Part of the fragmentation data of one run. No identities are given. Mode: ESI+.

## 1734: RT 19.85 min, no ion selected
692.5447: 100
693.5175: 28
698.6667: 33
715.7526: 53
745.7529: 28
772.9182: 41
806.9262: 27
816.7153: 36
817.8158: 61
818.9342: 33
819.6302: 34
821.7667: 36
830.6837: 30
831.8303: 50
832.6863: 56
846.9332: 41
847.5012: 33
886.8353: 37

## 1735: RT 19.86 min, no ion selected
625.6689: 56
685.2533: 30
691.8337: 22
692.5391: 100
739.6667: 16
761.4178: 29
814.5882: 29
816.7254: 90
817.7365: 27
818.8007: 35
819.6998: 24
820.7175: 68
821.8492: 29
826.0000: 18
827.4171: 30
832.6223: 53
835.9167: 32
842.7509: 16

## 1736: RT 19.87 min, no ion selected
609.2621: 27
637.5000: 19
678.6399: 38
692.7621: 76
693.6083: 79
766.6667: 24
816.8680: 46
817.7006: 100
818.7879: 45
820.7675: 20
821.8347: 29
830.6064: 62
832.0848: 22
832.8451: 39
835.9527: 18
844.5852: 19
848.7521: 19
860.9180: 53

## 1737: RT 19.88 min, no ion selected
609.5000: 41
610.4169: 32
655.3333: 16
692.7101: 49
693.6821: 24
805.7524: 23
817.2348: 100
818.0385: 26
819.1140: 26
819.7387: 16
820.8658: 43
821.7192: 30
829.8337: 16
830.9233: 28
832.5828: 80
833.8333: 16
837.7050: 42
846.7137: 31

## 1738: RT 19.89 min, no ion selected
664.1771: 48
692.5860: 60
693.6422: 43
694.5007: 41
697.8947: 98
716.7510: 47
762.5009: 100
793.7247: 39
816.7253: 94
817.7543: 58
819.5004: 73
829.8150: 53
830.6464: 48
831.9216: 59
832.8216: 76
834.7646: 69
836.7754: 54
860.9843: 38

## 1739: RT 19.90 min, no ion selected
642.3333: 31
692.6204: 87
734.5591: 28
740.5012: 30
741.6668: 44
803.8137: 29
804.9221: 76
807.9932: 27
816.5992: 66
817.8808: 83
819.6631: 28
820.6901: 52
831.8503: 34
832.6316: 100
833.8636: 42
834.7881: 73
842.7288: 27
847.0786: 32

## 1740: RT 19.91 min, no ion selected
692.6564: 63
723.6667: 23
734.7712: 41
774.3340: 25
795.9864: 35
816.7952: 45
818.7389: 44
820.9167: 19
821.7142: 21
823.0004: 21
831.0620: 43
832.5920: 57
833.8533: 100
834.9370: 17
835.6491: 27
842.7519: 19
848.1695: 21
849.9183: 19

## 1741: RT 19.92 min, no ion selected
692.6542: 92
693.7249: 63
764.6667: 15
788.7500: 14
792.5009: 38
795.8333: 26
815.7347: 34
816.7729: 100
818.7081: 30
821.9167: 28
830.7905: 34
831.7627: 54
832.7650: 19
835.0252: 38
836.0000: 15
837.0833: 20
859.0839: 18
861.6926: 16

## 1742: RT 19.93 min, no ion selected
676.0833: 12
692.5264: 63
703.5849: 25
734.9167: 14
735.9034: 15
748.7512: 11
806.6612: 22
808.5833: 12
816.7000: 100
818.9946: 20
819.8186: 11
820.8138: 10
832.6599: 26
834.7411: 29
835.8888: 29
837.9169: 11
844.8119: 24
894.9167: 8

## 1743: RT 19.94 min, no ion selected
664.0852: 27
681.5833: 22
692.6518: 64
693.7805: 41
807.0798: 42
807.8853: 19
815.9180: 21
816.7931: 45
817.8629: 39
818.7144: 60
819.9201: 29
833.7128: 55
834.7820: 100
835.7582: 21
836.8982: 28
844.7837: 29
848.8463: 24
850.1679: 23

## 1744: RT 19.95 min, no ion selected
682.8333: 41
692.5139: 100
693.5269: 42
743.6667: 50
762.8333: 25
767.5833: 22
809.0024: 29
816.7195: 36
817.9860: 51
823.8350: 27
828.7508: 39
831.9268: 25
832.7501: 100
834.7303: 71
844.8116: 23
846.8186: 88
848.5840: 26
860.4854: 25

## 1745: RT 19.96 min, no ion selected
692.6520: 100
693.6070: 28
718.6667: 13
734.6917: 16
750.5873: 14
766.6667: 14
768.9167: 14
814.7502: 22
816.8140: 39
817.8636: 36
818.8564: 31
820.6437: 29
833.9752: 32
834.8076: 52
843.5012: 12
845.6724: 12
849.9211: 28
860.6697: 30

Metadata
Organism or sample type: Homo sapiens
Acquired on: TSQ Altis
Material: postmortem brain, Brodmann area 38
Sample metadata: treatment: /; sample source: Brodmann area 38; chromatography: None (Direct infusion)
Study: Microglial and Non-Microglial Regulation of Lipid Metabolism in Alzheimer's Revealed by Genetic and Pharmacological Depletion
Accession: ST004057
